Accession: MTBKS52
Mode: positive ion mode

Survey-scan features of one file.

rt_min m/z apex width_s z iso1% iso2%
14.86 633.377 3.2e1 6 - - -
14.86 618.539 2.9e1 10 - - -
14.86 454.192 2.7e1 3 - - -
14.86 1023.381 2.4e1 7 - - -
14.86 640.087 1.4e1 5 - - -
14.87 532.439 2.1e1 4 - - -
14.87 851.463 1.7e1 4 - - -
14.87 639.351 1.3e1 6 - - -
14.88 145.954 2.4e1 3 - - -
14.89 616.370 2.8e1 3 - - -
14.89 564.507 2.7e1 8 - - -
14.89 568.526 2.2e1 4 - - -
14.90 352.163 7.0e1 3 - - -
14.90 600.377 4.3e1 5 - - -
14.90 520.450 2.6e1 13 - - -
14.90 245.878 2.5e1 5 - - -
14.90 581.550 1.3e1 4 - - -
14.91 600.364 4.7e1 5 - - -
14.91 617.368 3.7e1 4 - - -
14.91 592.529 2.9e1 7 - - -
14.91 265.249 1.7e1 3 - - -
14.91 149.025 1.4e1 6 - - -
14.91 652.614 1.3e1 6 - - -
14.92 687.078 2.7e1 4 - - -
14.92 545.147 2.1e1 3 - - -
14.92 580.178 1.9e1 4 - - -
14.92 1025.393 1.9e1 5 - - -
14.92 480.433 1.9e1 4 - - -
14.92 117.967 1.7e1 4 - - -
14.92 642.082 1.2e1 4 - - -
14.93 599.365 5.1e1 3 - - -
14.93 578.523 2.8e1 4 - - -
14.93 588.508 1.9e1 7 - - -
14.93 616.531 1.8e1 5 - - -
14.93 1013.406 1.5e1 4 - - -
14.93 486.251 1.5e1 4 - - -
14.93 572.472 1.4e1 6 - - -
14.93 647.390 1.4e1 3 - - -
14.93 530.428 1.4e1 6 - - -
14.93 526.494 1.3e1 3 - - -
14.93 563.497 1.3e1 5 - - -
14.93 182.960 4.1e1 4 - - -
14.93 580.535 3.5e1 20 - - -
14.93 641.087 2.9e1 5 - - -
14.93 602.511 1.5e1 5 - - -
14.94 141.985 7.1e1 7 - - -
14.94 542.160 4.6e1 13 - - -
14.94 767.387 3.3e1 8 - - -
14.94 616.358 2.9e1 10 - - -
14.94 536.483 2.7e1 4 - - -
14.94 496.448 2.7e1 4 - - -
14.94 682.109 2.2e1 5 - - -
14.94 518.437 1.8e1 10 - - -
14.94 513.189 1.8e1 10 - - -
14.94 484.459 1.4e1 6 - - -
14.95 485.255 6.7e1 10 - - -
14.95 551.496 1.7e1 8 - - -
14.95 523.216 1.4e1 4 - - -
14.96 529.212 4.1e1 6 - - -
14.96 650.595 2.6e1 3 - - -
14.96 286.894 1.8e1 6 - - -
14.96 125.975 1.3e1 4 - - -
14.97 271.083 3.0e1 4 - - -
14.97 830.430 2.6e1 3 - - -
14.97 604.531 2.6e1 10 - - -
14.97 291.601 2.3e1 5 - - -
14.98 682.095 2.9e1 4 - - -
14.98 594.536 2.3e1 4 - - -
14.98 506.441 2.2e1 7 - - -
14.98 607.549 1.8e1 4 - - -
14.98 664.624 1.4e1 4 - - -
14.98 624.581 1.9e1 9 - - -
14.99 620.566 2.5e1 4 - - -
14.99 590.512 2.3e1 6 - - -
14.99 643.073 1.9e1 3 - - -
15.00 145.954 4.4e1 2 - - -
15.00 245.874 4.3e1 4 - - -
15.00 552.507 2.8e1 4 - - -
15.00 606.553 2.3e1 4 - - -
15.00 454.398 1.7e1 4 - - -
15.00 598.597 1.5e1 6 - - -
15.01 243.876 7.8e1 13 - - -
15.01 142.989 3.5e1 8 - - -
15.01 506.218 3.2e1 6 - - -
15.01 989.440 3.0e1 3 - - -
15.01 110.022 2.6e1 16 - - -
15.01 395.341 2.6e1 5 - - -
15.01 540.499 2.5e1 5 - - -
15.01 546.454 2.4e1 6 - - -
15.01 647.384 2.3e1 4 - - -
15.01 100.961 2.3e1 7 - - -
15.02 399.366 3.8e1 4 - - -
15.02 524.483 3.1e1 7 - - -
15.02 615.363 2.8e1 4 - - -
15.02 538.479 2.6e1 3 - - -
15.02 156.991 2.2e1 8 - - -
15.02 618.398 1.8e1 5 - - -
15.02 521.450 1.6e1 7 - - -
15.02 256.909 1.6e1 7 - - -
15.02 507.440 1.4e1 5 - - -
15.03 449.237 7.0e1 10 - - -
15.03 377.298 5.2e1 4 - - -
15.03 969.476 4.5e1 3 - - -
15.03 600.362 3.3e1 4 - - -
15.03 592.532 2.8e1 5 - - -
15.03 100.967 2.4e1 4 - - -
15.03 545.160 2.3e1 9 - - -
15.03 549.472 1.9e1 4 - - -
15.03 637.608 1.4e1 4 - - -
15.04 263.229 6.2e1 4 - - -
15.04 599.368 5.0e1 5 - - -
15.04 291.604 2.9e1 10 - - -
15.04 1027.386 1.9e1 4 - - -
15.04 580.166 4.9e1 18 - - -
15.04 639.348 3.5e1 3 - - -
15.04 642.436 2.5e1 4 - - -
15.04 466.423 1.5e1 3 - - -
15.05 304.956 4.6e1 13 - - -
15.05 594.554 2.8e1 6 - - -
15.05 101.015 2.8e1 10 - - -
15.05 564.501 2.7e1 6 - - -
15.05 486.259 2.7e1 11 - - -
15.05 590.533 2.6e1 4 - - -
15.05 638.591 2.0e1 5 - - -
15.05 563.493 1.4e1 4 - - -
15.06 992.460 4.7e1 11 - - -
15.06 641.087 3.8e1 6 - - -
15.06 522.463 3.2e1 11 - - -
15.06 634.589 3.0e1 4 - - -
15.06 223.982 2.6e1 8 - - -
15.06 630.544 2.6e1 5 - - -
15.07 538.488 3.2e1 4 - - -
15.07 603.367 2.1e1 4 - - -
15.07 480.420 1.9e1 11 - - -
15.07 607.559 1.6e1 3 - - -
15.08 682.110 3.2e1 6 - - -
15.08 523.200 2.3e1 9 - - -
15.09 1025.387 3.9e1 4 - - -
15.09 566.519 3.7e1 7 - - -
15.09 1013.430 3.4e1 7 - - -
15.09 618.545 3.3e1 12 - - -
15.09 608.561 3.1e1 9 - - -
15.09 682.095 2.3e1 3 - - -
15.09 670.564 1.3e1 5 - - -
15.09 223.986 3.8e1 5 - - -
15.09 970.500 3.0e1 4 - - -
15.09 1047.372 2.2e1 6 - - -
15.09 989.450 2.0e1 4 - - -
15.09 475.213 1.4e1 7 - - -
15.10 485.254 7.9e1 23 - - -
15.10 142.992 4.3e1 13 - - -
15.10 496.453 2.9e1 5 - - -
15.10 684.101 2.7e1 11 - - -
15.10 537.482 2.0e1 6 - - -
15.10 1027.368 1.7e1 4 - - -
15.11 991.448 7.6e1 10 - - -
15.11 115.969 6.7e1 23 - - -
15.11 643.200 5.6e1 4 - - -
15.11 101.013 4.1e1 13 - - -
15.11 600.379 3.4e1 3 - - -
15.11 730.458 3.0e1 3 - - -
15.11 560.476 2.3e1 6 - - -
15.11 137.966 1.6e1 11 - - -
15.11 113.517 1.4e1 4 - - -
15.12 737.397 3.9e1 3 - - -
15.12 604.534 3.4e1 11 - - -
15.12 674.582 2.5e1 4 - - -
15.12 646.585 2.2e1 2 - - -
15.12 615.341 2.1e1 5 - - -
15.12 492.418 1.8e1 15 - - -
15.12 667.319 1.5e1 3 - - -
15.12 637.574 1.5e1 7 - - -
15.13 533.394 5.4e1 3 - - -
15.13 599.367 4.6e1 5 - - -
15.13 309.282 3.5e1 4 - - -
15.13 636.597 2.7e1 3 - - -
15.13 138.983 2.6e1 14 - - -
15.13 644.555 2.5e1 3 - - -
15.13 538.161 2.4e1 4 - - -
15.13 652.606 2.1e1 6 - - -
15.13 630.556 1.7e1 3 - - -
15.13 697.097 1.6e1 4 - - -
15.14 265.243 5.0e1 4 - - -
15.14 606.547 3.5e1 4 - - -
15.14 357.285 3.1e1 3 - - -
15.14 339.271 2.5e1 4 - - -
15.14 971.503 1.7e1 4 - - -
15.14 975.466 7.3e1 12 - - -
15.14 733.391 6.2e1 6 - - -
15.14 165.991 5.2e1 23 - - -
15.14 284.901 3.6e1 7 - - -
15.14 113.965 2.2e1 6 - - -
15.14 689.067 1.9e1 8 - - -
15.14 688.099 1.8e1 6 2 75 -
15.14 628.520 1.6e1 12 - - -
15.14 570.552 1.2e1 4 - - -
15.15 559.348 4.3e1 6 - - -
15.15 576.501 3.3e1 12 - - -
15.15 117.964 3.3e1 19 - - -
15.15 621.560 2.6e1 4 - - -
